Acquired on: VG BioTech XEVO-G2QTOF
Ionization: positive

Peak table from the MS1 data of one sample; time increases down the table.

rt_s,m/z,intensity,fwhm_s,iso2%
596,186.980,3.6e2,5,-
596,283.264,2.3e2,8,-
597,156.991,1.8e2,6,-
597,539.354,1.3e2,4,-
597,91.502,2.4e2,6,-
597,255.232,3.2e2,4,-
597,141.980,2.5e2,4,-
597,149.933,2.2e2,3,-
598,182.961,1.5e2,4,-
598,128.106,1.5e2,4,-
598,284.915,1.3e2,3,-
598,439.289,3.1e2,4,-
598,484.345,3.1e2,4,-
598,163.037,2.1e2,4,-
598,470.331,2.0e2,4,-
598,284.903,1.7e2,3,-
598,149.926,1.6e2,3,-
600,421.272,6.7e2,4,-
600,456.314,2.3e2,3,-
600,478.364,1.6e2,3,-
600,94.045,2.3e2,3,-
600,477.244,2.3e2,4,-
600,403.261,1.8e2,3,-
600,125.097,1.7e2,3,-
600,160.097,1.4e2,3,-
600,113.018,1.9e2,4,-
600,624.271,2.4e2,2,-
600,539.346,2.2e2,3,-
600,169.082,1.9e2,7,-
601,130.048,2.0e2,5,-
601,106.083,1.2e2,2,-
601,224.162,4.1e2,6,-
601,112.519,3.6e2,4,-
601,660.233,2.4e2,3,-
601,156.988,2.0e2,2,-
601,143.959,1.4e2,2,-
601,642.244,5.8e2,1,-
601,644.224,3.6e2,2,-
601,147.933,1.5e2,2,-
601,693.216,1.5e2,3,-
602,658.212,6.3e2,2,-
602,621.272,5.9e2,3,-
602,689.226,2.6e2,4,-
602,642.232,6.7e2,3,-
602,669.259,6.5e2,3,-
602,677.233,2.4e2,3,-
602,645.267,1.4e2,3,-
602,686.261,1.4e2,3,-
602,674.229,3.7e2,3,-
602,687.247,2.7e2,3,-
602,688.243,2.6e2,3,-
602,151.037,2.2e2,4,-
602,670.254,2.0e2,4,-
602,721.241,1.9e2,3,-
602,171.149,1.4e2,3,-
603,691.237,4.4e2,3,-
603,687.234,3.3e2,4,-
603,692.223,2.7e2,2,-
603,691.210,2.2e2,2,-
603,637.286,1.9e2,2,-
603,621.281,7.3e2,3,-
603,142.120,3.5e2,3,-
603,279.234,1.6e2,5,-
603,685.270,1.5e2,3,-
603,641.265,1.4e2,2,-
604,676.233,3.9e2,5,-
604,674.198,2.1e2,2,-
604,638.280,1.4e2,2,-
604,637.267,3.8e2,5,-
604,141.978,1.8e2,8,-
604,110.019,1.7e2,10,-
604,158.000,1.4e2,2,-
604,690.224,1.3e2,2,-
604,281.245,1.5e2,4,-
604,621.262,1.7e2,2,-
605,147.931,2.1e2,3,-
605,132.531,1.4e2,7,-
605,130.047,1.4e2,1,-
605,625.278,1.3e2,1,-
605,674.216,2.7e2,1,-
605,169.086,2.1e2,2,-
605,148.061,1.2e2,3,-
606,111.519,3.4e2,2,-
606,223.988,2.1e2,8,-
606,135.077,1.6e2,1,-
606,279.158,3.5e2,5,-
606,109.520,2.0e2,2,-
606,381.084,1.6e2,4,-
606,104.106,1.4e2,2,-
606,657.210,1.3e2,2,-
606,113.016,3.4e2,2,-
606,624.277,1.7e2,3,-
607,153.131,1.6e2,2,-
607,224.165,7.7e2,16,-
607,186.978,3.5e2,2,-
607,91.505,2.6e2,1,-
607,169.087,2.0e2,4,-
607,624.288,1.5e2,5,-
607,142.124,3.4e2,4,-
607,276.057,1.2e2,2,-
608,279.237,1.3e2,3,-
608,128.108,1.5e2,6,-
608,163.035,1.4e2,3,-
608,151.073,1.3e2,4,-
609,94.045,4.4e2,2,-
609,639.283,3.7e2,4,-
609,638.267,2.6e2,4,-
609,148.059,1.8e2,5,-
609,135.080,1.7e2,4,-
609,284.915,1.7e2,8,-
609,704.236,1.5e2,5,-
609,240.160,1.4e2,2,-
609,91.500,1.3e2,5,-
610,112.519,3.9e2,5,-
610,149.932,1.5e2,3,-
610,640.279,3.5e2,3,-
610,101.071,2.1e2,1,-
610,131.536,1.8e2,3,-
610,683.260,1.6e2,1,-
610,186.980,3.5e2,4,-
610,140.995,2.7e2,1,-
610,188.955,2.1e2,5,-
610,176.092,1.4e2,8,-
610,223.993,2.1e2,1,-
611,131.531,2.0e2,2,-
611,130.048,1.4e2,1,-
611,158.119,1.3e2,5,-
611,354.406,1.4e2,2,-
611,703.227,3.5e2,3,-
611,99.512,1.5e2,5,-
611,721.233,1.5e2,1,-
611,225.171,1.4e2,2,-
611,608.288,1.4e2,7,-
612,156.991,2.4e2,9,-
612,147.930,2.0e2,5,-
612,190.956,1.8e2,3,-
612,225.194,1.8e2,2,-
612,128.105,1.6e2,2,-
612,255.224,1.5e2,2,-
612,131.534,2.4e2,2,-
613,113.017,2.4e2,4,-
613,148.059,1.7e2,2,-
613,190.964,1.4e2,1,-
613,140.997,2.3e2,2,-
613,174.955,1.6e2,2,-
613,169.090,1.4e2,1,-
613,354.414,1.3e2,2,-
613,283.263,5.7e2,8,-
613,637.269,1.3e2,3,-
614,140.993,2.3e2,3,-
614,130.050,2.0e2,3,-
614,113.019,2.0e2,2,-
614,381.077,1.7e2,1,-
614,171.144,1.7e2,2,-
614,151.035,2.5e2,2,-
614,182.957,1.7e2,5,-
614,101.070,1.5e2,1,-
614,186.981,3.5e2,5,-
614,169.084,2.2e2,2,-
614,284.268,1.5e2,4,-
615,279.233,1.7e2,2,-
615,354.407,1.3e2,1,-
615,608.300,1.2e2,1,-
615,225.168,1.4e2,2,-
615,112.518,3.4e2,1,-
615,101.066,2.1e2,2,-
615,624.287,2.0e2,1,-
616,176.088,1.7e2,1,-
616,283.257,4.7e2,3,-
616,284.909,2.0e2,2,-
616,110.021,1.9e2,11,-
616,171.147,1.8e2,3,-
616,225.162,1.2e2,2,-
616,163.037,2.3e2,7,-
616,700.268,1.6e2,2,-
616,223.988,3.1e2,4,-
616,149.928,1.4e2,3,-
616,110.018,1.3e2,2,-
617,111.521,5.3e2,3,-
617,91.503,2.4e2,3,-
617,102.128,1.6e2,4,-
617,608.291,1.3e2,2,-
617,701.281,4.0e2,3,-
617,182.963,1.9e2,3,-
617,213.184,1.3e2,2,-
617,701.301,2.0e2,4,-
617,106.086,1.8e2,3,-
618,283.263,7.2e2,17,-
618,223.984,2.0e2,3,-
618,224.163,7.1e2,14,-
618,190.956,1.6e2,7,-
618,297.242,1.5e2,12,-
619,149.932,2.4e2,4,-
619,130.049,2.2e2,5,-
620,113.099,1.6e2,3,-
620,339.157,1.4e2,2,-
620,91.503,2.3e2,7,-
620,171.144,1.6e2,4,-
621,90.505,5.8e2,7,-
621,702.281,1.4e2,2,-
